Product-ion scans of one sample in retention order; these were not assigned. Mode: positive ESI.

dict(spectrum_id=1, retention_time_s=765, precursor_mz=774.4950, mz_values=np.array([147.010, 184.079, 255.264, 289.112, 297.106, 483.398, 576.021, 601.911, 710.641, 717.509, 727.631, 732.959, 756.558, 774.500]), intensity_values=np.array([27, 15, 17, 13, 26, 21, 19, 23, 13, 15, 16, 17, 13, 999]))

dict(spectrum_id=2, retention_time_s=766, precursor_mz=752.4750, mz_values=np.array([275.140, 335.053, 337.190, 367.105, 367.215, 411.253, 415.275, 451.384, 494.250, 504.339, 564.126, 710.956, 719.568, 752.484]), intensity_values=np.array([17, 48, 13, 13, 21, 15, 19, 13, 20, 15, 14, 13, 13, 999]))

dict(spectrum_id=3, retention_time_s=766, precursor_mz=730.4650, mz_values=np.array([135.038, 146.093, 255.037, 298.741, 394.296, 413.265, 414.264, 475.052, 503.299, 541.384, 589.594, 689.413, 727.661, 730.460]), intensity_values=np.array([38, 36, 43, 36, 57, 38, 51, 45, 45, 40, 94, 40, 45, 999]))

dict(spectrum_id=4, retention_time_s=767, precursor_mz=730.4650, mz_values=np.array([102.063, 458.258, 488.348, 537.394, 544.762, 589.489, 589.527, 591.538, 654.922, 685.288, 690.113, 693.732, 704.507, 717.170]), intensity_values=np.array([390, 515, 453, 468, 390, 609, 609, 593, 999, 484, 749, 453, 437, 422]))

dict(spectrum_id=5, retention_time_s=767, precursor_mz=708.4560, mz_values=np.array([279.201, 284.260, 395.236, 435.324, 468.307, 491.812, 519.377, 608.414, 625.011, 652.102, 663.461, 691.626, 706.379, 708.464]), intensity_values=np.array([13, 11, 15, 15, 33, 11, 16, 24, 15, 12, 13, 15, 12, 999]))

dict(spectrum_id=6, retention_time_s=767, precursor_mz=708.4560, mz_values=np.array([203.148, 216.126, 255.236, 264.059, 279.125, 383.353, 385.085, 536.756, 539.439, 562.387, 589.444, 643.107, 685.420, 708.464]), intensity_values=np.array([10, 9, 14, 9, 12, 13, 9, 9, 10, 10, 9, 15, 11, 999]))

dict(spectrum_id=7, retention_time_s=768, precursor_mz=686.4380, mz_values=np.array([88.079, 133.089, 221.041, 222.144, 243.155, 301.218, 430.725, 446.391, 473.550, 523.069, 546.320, 590.972, 604.977, 646.370]), intensity_values=np.array([282, 369, 261, 478, 293, 999, 326, 282, 358, 402, 293, 326, 293, 326]))

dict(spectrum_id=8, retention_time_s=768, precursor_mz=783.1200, mz_values=np.array([178.107, 184.077, 357.274, 393.290, 393.309, 393.334, 394.280, 413.241, 413.266, 611.384, 667.111, 675.369, 683.797, 704.594]), intensity_values=np.array([208, 167, 150, 375, 200, 167, 233, 158, 999, 183, 242, 183, 242, 183]))

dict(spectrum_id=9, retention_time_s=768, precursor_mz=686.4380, mz_values=np.array([133.086, 351.222, 386.030, 430.269, 512.411, 531.512, 588.332, 589.960, 601.398, 642.814, 647.280, 654.319, 660.392, 665.953]), intensity_values=np.array([999, 316, 245, 357, 316, 255, 245, 316, 214, 245, 265, 234, 234, 265]))

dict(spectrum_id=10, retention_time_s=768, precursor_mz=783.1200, mz_values=np.array([184.086, 199.103, 284.721, 393.290, 414.273, 426.228, 432.096, 452.975, 457.091, 497.351, 616.341, 664.282, 669.176, 765.179]), intensity_values=np.array([999, 329, 506, 493, 370, 342, 383, 452, 466, 685, 370, 329, 452, 356]))

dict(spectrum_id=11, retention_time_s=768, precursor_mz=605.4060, mz_values=np.array([207.208, 215.049, 246.882, 263.164, 287.124, 295.206, 311.255, 437.222, 463.425, 472.139, 489.071, 521.412, 548.467, 588.496]), intensity_values=np.array([362, 345, 431, 362, 414, 431, 431, 724, 362, 379, 414, 362, 414, 999]))

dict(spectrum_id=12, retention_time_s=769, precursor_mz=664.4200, mz_values=np.array([73.026, 89.059, 113.036, 135.081, 352.239, 369.248, 439.293, 483.388, 490.679, 535.040, 548.465, 581.082, 608.397, 652.185]), intensity_values=np.array([466, 577, 799, 555, 466, 511, 533, 489, 688, 444, 599, 977, 999, 489]))

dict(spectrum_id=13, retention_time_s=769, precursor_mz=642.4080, mz_values=np.array([118.991, 165.166, 327.141, 332.262, 385.375, 388.440, 429.279, 505.394, 564.205, 602.959, 606.430, 613.941, 626.401, 638.403]), intensity_values=np.array([337, 299, 272, 337, 311, 272, 299, 337, 299, 363, 999, 363, 467, 558]))

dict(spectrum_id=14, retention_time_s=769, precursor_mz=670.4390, mz_values=np.array([117.091, 186.116, 310.180, 343.025, 356.298, 360.162, 360.260, 478.293, 485.352, 487.014, 516.285, 598.815, 614.305, 670.448]), intensity_values=np.array([36, 46, 32, 53, 32, 32, 34, 66, 37, 33, 51, 40, 40, 999]))

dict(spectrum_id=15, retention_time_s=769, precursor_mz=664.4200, mz_values=np.array([664.385, 664.437, 664.499]), intensity_values=np.array([7, 999, 7]))

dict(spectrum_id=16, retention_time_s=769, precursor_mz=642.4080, mz_values=np.array([146.099, 283.265, 314.846, 353.046, 364.266, 399.231, 403.226, 434.276, 439.884, 453.351, 496.523, 516.535, 593.351, 607.370]), intensity_values=np.array([999, 444, 481, 740, 463, 370, 463, 629, 444, 518, 389, 407, 759, 407]))

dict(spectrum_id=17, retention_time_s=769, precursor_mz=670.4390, mz_values=np.array([108.085, 121.089, 205.144, 233.178, 304.135, 371.221, 382.801, 383.317, 437.330, 457.512, 462.280, 588.364, 607.427, 635.312]), intensity_values=np.array([568, 999, 392, 470, 470, 392, 529, 431, 392, 470, 392, 411, 470, 470]))

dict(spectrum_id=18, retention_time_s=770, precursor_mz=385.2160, mz_values=np.array([102.013, 118.969, 132.987, 160.996, 169.096, 174.023, 179.106, 181.086, 183.116, 273.123, 274.132, 285.083, 297.174, 327.127]), intensity_values=np.array([143, 59, 74, 629, 51, 67, 54, 85, 54, 999, 146, 95, 64, 56]))

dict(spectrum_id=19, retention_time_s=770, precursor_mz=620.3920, mz_values=np.array([232.909, 270.939, 342.019, 431.057, 453.234, 477.183, 504.337, 511.431, 514.424, 521.109, 561.344, 579.371, 581.281, 620.400]), intensity_values=np.array([27, 40, 27, 41, 32, 31, 29, 28, 35, 32, 28, 26, 37, 999]))

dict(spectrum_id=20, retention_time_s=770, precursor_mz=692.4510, mz_values=np.array([116.034, 135.084, 229.147, 485.251, 536.378, 552.497, 619.422, 619.438, 643.701, 646.036, 664.440, 664.917, 675.663, 692.443]), intensity_values=np.array([311, 237, 164, 188, 196, 180, 475, 738, 205, 270, 557, 295, 196, 999]))

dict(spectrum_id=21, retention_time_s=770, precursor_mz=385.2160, mz_values=np.array([102.013, 120.013, 123.125, 151.091, 160.994, 161.000, 172.012, 176.113, 241.068, 273.121, 301.090, 352.216, 367.288, 368.068]), intensity_values=np.array([155, 89, 150, 64, 171, 64, 69, 81, 64, 999, 64, 84, 76, 64]))

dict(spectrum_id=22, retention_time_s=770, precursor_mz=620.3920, mz_values=np.array([117.090, 233.148, 317.082, 347.105, 353.191, 363.135, 417.211, 456.825, 495.187, 535.249, 538.970, 560.627, 562.348, 593.376]), intensity_values=np.array([476, 209, 244, 209, 232, 209, 209, 441, 256, 999, 221, 256, 279, 256]))

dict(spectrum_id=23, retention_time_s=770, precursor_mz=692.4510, mz_values=np.array([193.136, 282.286, 305.123, 341.794, 412.275, 506.378, 516.860, 529.323, 551.513, 570.716, 664.923, 675.518, 676.345, 692.447]), intensity_values=np.array([177, 129, 197, 129, 251, 469, 170, 170, 136, 938, 292, 143, 143, 999]))

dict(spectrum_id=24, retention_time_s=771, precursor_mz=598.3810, mz_values=np.array([71.084, 89.065, 156.183, 163.020, 199.073, 288.029, 305.266, 333.017, 343.288, 451.299, 452.306, 491.319, 536.447, 554.473]), intensity_values=np.array([456, 438, 333, 578, 421, 771, 999, 351, 421, 386, 613, 964, 386, 351]))

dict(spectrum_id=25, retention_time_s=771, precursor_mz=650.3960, mz_values=np.array([133.091, 237.152, 315.084, 317.175, 405.164, 416.812, 434.299, 436.229, 474.204, 502.260, 603.499, 609.489, 621.417, 630.814]), intensity_values=np.array([280, 320, 210, 260, 280, 999, 230, 200, 520, 390, 310, 280, 300, 290]))

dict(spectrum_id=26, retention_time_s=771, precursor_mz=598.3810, mz_values=np.array([111.077, 133.085, 142.079, 201.944, 234.152, 286.155, 369.804, 373.222, 428.320, 460.950, 471.012, 558.301, 564.435, 570.380]), intensity_values=np.array([492, 999, 388, 358, 343, 552, 447, 358, 566, 358, 403, 477, 447, 388]))

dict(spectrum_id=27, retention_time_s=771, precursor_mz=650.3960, mz_values=np.array([102.058, 123.119, 179.104, 281.243, 335.345, 341.261, 358.160, 506.400, 551.212, 562.455, 586.620, 595.563, 604.436, 605.400]), intensity_values=np.array([403, 351, 368, 368, 578, 386, 438, 806, 999, 351, 456, 456, 649, 719]))

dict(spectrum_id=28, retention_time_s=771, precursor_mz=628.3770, mz_values=np.array([89.054, 89.061, 133.092, 137.050, 175.128, 191.017, 217.050, 259.147, 351.208, 415.276, 528.968, 587.387, 598.385, 598.896]), intensity_values=np.array([403, 293, 818, 293, 379, 293, 305, 977, 415, 867, 293, 513, 806, 999]))

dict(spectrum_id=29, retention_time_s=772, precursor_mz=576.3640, mz_values=np.array([80.953, 531.386]), intensity_values=np.array([500, 999]))

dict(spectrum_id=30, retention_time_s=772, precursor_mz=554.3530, mz_values=np.array([89.059, 133.086, 170.099, 221.088, 292.276, 355.260, 371.240, 386.186, 469.008, 475.459, 485.793, 520.177, 537.508, 538.151]), intensity_values=np.array([622, 999, 800, 955, 888, 577, 866, 511, 644, 622, 644, 622, 733, 533]))

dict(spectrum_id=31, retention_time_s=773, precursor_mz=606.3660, mz_values=np.array([89.057, 164.926, 273.108, 285.114, 337.200, 438.241, 477.334, 528.770, 535.066, 544.269, 549.437, 576.382, 576.883, 584.367]), intensity_values=np.array([465, 465, 775, 430, 482, 517, 379, 362, 620, 379, 706, 637, 999, 413]))

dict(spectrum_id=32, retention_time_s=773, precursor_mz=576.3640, mz_values=np.array([140.077, 372.114, 377.669]), intensity_values=np.array([886, 999, 697]))

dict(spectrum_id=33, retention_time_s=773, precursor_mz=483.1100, mz_values=np.array([105.036, 125.101, 133.083, 271.140, 273.145, 315.174, 353.979, 371.244, 401.335, 409.205, 423.283, 441.294, 447.240, 483.114]), intensity_values=np.array([264, 278, 250, 292, 292, 640, 737, 264, 278, 403, 320, 389, 306, 999]))

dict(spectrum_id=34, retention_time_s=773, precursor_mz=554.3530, mz_values=np.array([155.091, 204.074, 209.186, 295.011, 305.082, 383.981, 513.201, 515.281, 515.342, 518.444, 520.106, 524.344, 536.457, 552.083]), intensity_values=np.array([512, 512, 538, 794, 615, 538, 640, 717, 691, 999, 615, 691, 691, 845]))

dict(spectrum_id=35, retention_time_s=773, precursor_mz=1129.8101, mz_values=np.array([455.730, 456.344, 648.418, 812.136, 837.406, 845.899, 855.510, 933.422, 975.609, 1015.986, 1108.275, 1108.303, 1117.736]), intensity_values=np.array([333, 286, 301, 317, 301, 301, 492, 428, 428, 508, 349, 381, 999]))

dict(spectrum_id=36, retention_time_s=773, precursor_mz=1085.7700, mz_values=np.array([140.066, 146.102, 536.544, 545.952, 628.454, 698.311, 859.573, 1019.604, 1085.765]), intensity_values=np.array([33, 34, 25, 27, 27, 68, 29, 29, 999]))

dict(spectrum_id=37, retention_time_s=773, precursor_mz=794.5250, mz_values=np.array([57.033, 71.045, 184.083, 210.151, 231.124, 301.204, 513.359, 709.455, 727.207, 749.246, 749.384, 794.523]), intensity_values=np.array([62, 68, 65, 90, 56, 155, 74, 59, 56, 59, 56, 999]))

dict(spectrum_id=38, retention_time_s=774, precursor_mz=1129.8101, mz_values=np.array([244.199, 311.033, 620.406, 813.184, 850.378, 878.629, 880.919, 918.920, 1040.426, 1048.923, 1088.975]), intensity_values=np.array([593, 687, 999, 593, 656, 593, 811, 593, 562, 656, 624]))

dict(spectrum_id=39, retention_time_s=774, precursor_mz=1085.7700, mz_values=np.array([255.045, 484.841, 532.185, 541.076, 622.355, 661.280, 749.199, 827.128, 977.795, 1000.914, 1003.877, 1033.841, 1085.780]), intensity_values=np.array([44, 57, 40, 44, 78, 42, 42, 38, 42, 84, 40, 38, 999]))

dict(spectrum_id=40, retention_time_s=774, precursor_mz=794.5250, mz_values=np.array([150.982, 360.214, 477.223, 478.387, 606.152, 668.631, 711.276, 712.931, 712.987, 734.949, 767.435, 768.478, 794.516]), intensity_values=np.array([95, 181, 90, 124, 133, 171, 90, 90, 86, 95, 209, 100, 999]))

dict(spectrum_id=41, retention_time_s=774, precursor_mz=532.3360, mz_values=np.array([132.985, 174.038, 208.174, 267.188, 299.163, 303.229, 393.206, 420.881, 433.217, 447.382, 448.408, 492.334, 505.226, 516.054]), intensity_values=np.array([617, 588, 764, 676, 588, 705, 588, 734, 999, 646, 588, 705, 676, 617]))

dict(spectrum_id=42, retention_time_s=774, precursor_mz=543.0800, mz_values=np.array([144.074, 164.079, 167.914, 176.095, 191.169, 202.072, 225.129, 245.001, 341.788, 349.203, 419.241, 423.212, 431.164, 502.103]), intensity_values=np.array([675, 702, 675, 918, 756, 972, 810, 648, 702, 999, 756, 675, 648, 756]))

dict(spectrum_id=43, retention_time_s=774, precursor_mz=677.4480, mz_values=np.array([73.029, 328.034, 335.264, 446.329, 470.783, 489.361, 507.069, 518.128, 577.369, 598.802, 666.214, 677.443]), intensity_values=np.array([90, 95, 99, 90, 95, 95, 81, 99, 86, 95, 90, 999]))

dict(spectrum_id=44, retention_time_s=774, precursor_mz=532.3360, mz_values=np.array([95.089, 96.918, 167.123, 171.003, 280.158, 319.165, 335.069, 417.140, 433.403, 448.071, 451.402, 478.357, 515.412, 521.879]), intensity_values=np.array([999, 575, 575, 606, 757, 575, 818, 757, 666, 696, 787, 818, 575, 606]))

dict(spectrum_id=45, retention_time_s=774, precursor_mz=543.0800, mz_values=np.array([117.961, 133.085, 140.076, 223.061, 255.029, 259.167, 358.985, 406.286, 415.290, 431.101, 443.804, 481.284, 510.838, 516.288]), intensity_values=np.array([642, 374, 357, 482, 392, 339, 357, 374, 999, 428, 464, 714, 339, 642]))

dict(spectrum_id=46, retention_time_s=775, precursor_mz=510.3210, mz_values=np.array([89.060, 93.069, 133.081, 133.090, 163.009, 198.129, 235.052, 246.037, 275.159, 283.181, 309.183, 335.027, 335.131, 474.431]), intensity_values=np.array([982, 356, 356, 491, 389, 474, 305, 305, 999, 525, 305, 474, 474, 339]))

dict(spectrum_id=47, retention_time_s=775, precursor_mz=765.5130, mz_values=np.array([203.065, 219.052, 250.144, 283.265, 343.219, 406.371, 459.207, 531.371, 554.367, 598.344, 600.914, 629.417, 737.482, 763.818]), intensity_values=np.array([606, 606, 848, 757, 727, 636, 757, 757, 606, 787, 757, 999, 636, 727]))

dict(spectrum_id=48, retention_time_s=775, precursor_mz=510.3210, mz_values=np.array([147.116, 171.094, 177.099, 177.112, 203.073, 206.016, 256.269, 264.100, 281.282, 283.166, 309.178, 347.207, 357.208, 460.096]), intensity_values=np.array([487, 538, 487, 487, 461, 487, 461, 666, 538, 999, 538, 615, 640, 615]))

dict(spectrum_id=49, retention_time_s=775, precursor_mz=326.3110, mz_values=np.array([91.123, 97.099, 97.104, 102.096, 135.131, 157.883, 172.171, 174.124, 201.090, 202.122, 209.114, 231.765, 243.945, 281.044]), intensity_values=np.array([707, 458, 500, 749, 728, 562, 500, 458, 500, 416, 479, 416, 999, 458]))

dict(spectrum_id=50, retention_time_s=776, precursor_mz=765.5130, mz_values=np.array([194.116, 240.880, 250.175, 255.058, 259.087, 259.249, 313.164, 339.059, 369.226, 397.159, 467.379, 482.279, 606.953, 765.510]), intensity_values=np.array([59, 81, 49, 54, 49, 51, 68, 51, 59, 83, 51, 59, 51, 999]))

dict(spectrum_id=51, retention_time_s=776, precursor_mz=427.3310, mz_values=np.array([69.072, 83.082, 83.088, 97.105, 123.128, 135.074, 157.105, 177.179, 233.162, 241.163, 289.212, 333.182, 409.345, 410.341]), intensity_values=np.array([404, 354, 347, 390, 375, 283, 432, 297, 304, 340, 411, 354, 999, 390]))

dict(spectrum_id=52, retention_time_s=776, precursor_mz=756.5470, mz_values=np.array([287.165, 344.886, 395.312, 399.357, 521.214, 544.408, 551.509, 588.423, 635.354, 683.462, 716.414, 730.411, 734.408, 744.382]), intensity_values=np.array([767, 535, 767, 813, 581, 511, 604, 511, 999, 581, 581, 627, 860, 535]))

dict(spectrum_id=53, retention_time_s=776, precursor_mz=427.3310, mz_values=np.array([69.071, 83.084, 84.093, 97.070, 97.105, 121.102, 133.103, 135.084, 159.117, 197.135, 283.210, 307.236, 368.214, 409.347]), intensity_values=np.array([552, 823, 329, 458, 341, 999, 341, 341, 435, 447, 353, 611, 447, 693]))

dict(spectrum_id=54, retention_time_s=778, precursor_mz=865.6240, mz_values=np.array([389.742, 460.384, 467.219, 485.356, 615.420, 625.242, 666.583, 758.883, 776.658, 776.956, 777.559, 782.505, 816.012, 865.623]), intensity_values=np.array([9, 10, 7, 7, 7, 7, 9, 6, 6, 7, 6, 11, 10, 999]))

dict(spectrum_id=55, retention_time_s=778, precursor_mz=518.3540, mz_values=np.array([244.169, 267.004, 305.135, 361.191, 362.197, 362.209, 417.256, 418.271, 435.239, 473.317, 474.317, 474.333, 478.352, 489.345]), intensity_values=np.array([43, 61, 52, 789, 96, 155, 999, 164, 61, 349, 61, 46, 52, 54]))

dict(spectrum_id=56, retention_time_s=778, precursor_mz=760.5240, mz_values=np.array([140.962, 184.075, 185.081, 291.207, 292.182, 413.187, 415.244, 429.935, 525.413, 669.464, 679.217, 707.631, 713.449, 760.518]), intensity_values=np.array([103, 68, 65, 62, 62, 52, 52, 52, 54, 65, 103, 62, 65, 999]))

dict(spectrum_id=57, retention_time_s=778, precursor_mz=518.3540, mz_values=np.array([218.046, 244.111, 283.114, 335.149, 361.182, 361.198, 361.285, 362.195, 417.256, 417.283, 418.242, 418.268, 473.316, 474.326]), intensity_values=np.array([48, 70, 72, 57, 301, 676, 52, 177, 999, 100, 126, 325, 480, 275]))

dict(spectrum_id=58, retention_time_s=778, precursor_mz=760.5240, mz_values=np.array([243.156, 267.973, 281.189, 389.207, 423.233, 444.230, 495.314, 587.732, 611.407, 635.425, 657.002, 673.747, 716.481, 760.528]), intensity_values=np.array([69, 78, 28, 47, 30, 33, 33, 52, 31, 28, 39, 33, 33, 999]))

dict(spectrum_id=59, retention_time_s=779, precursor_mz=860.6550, mz_values=np.array([89.072, 133.082, 133.088, 177.109, 263.150, 297.323, 309.197, 534.406, 559.327, 621.157, 738.157, 787.560, 788.578, 843.654]), intensity_values=np.array([999, 455, 430, 234, 252, 452, 339, 504, 234, 443, 356, 330, 391, 528]))

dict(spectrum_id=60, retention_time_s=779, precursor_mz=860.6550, mz_values=np.array([87.047, 133.087, 134.094, 309.215, 341.351, 397.245, 516.238, 584.373, 591.392, 605.493, 697.358, 787.559, 843.656, 844.665]), intensity_values=np.array([184, 654, 176, 198, 235, 264, 286, 206, 323, 338, 184, 624, 999, 308]))

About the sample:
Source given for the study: cover crops
Preparation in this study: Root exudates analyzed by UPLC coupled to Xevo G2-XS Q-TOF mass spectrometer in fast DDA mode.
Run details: material: root exudate
Title: CoverCrop RootExudates LCMS/MS DDA
Repository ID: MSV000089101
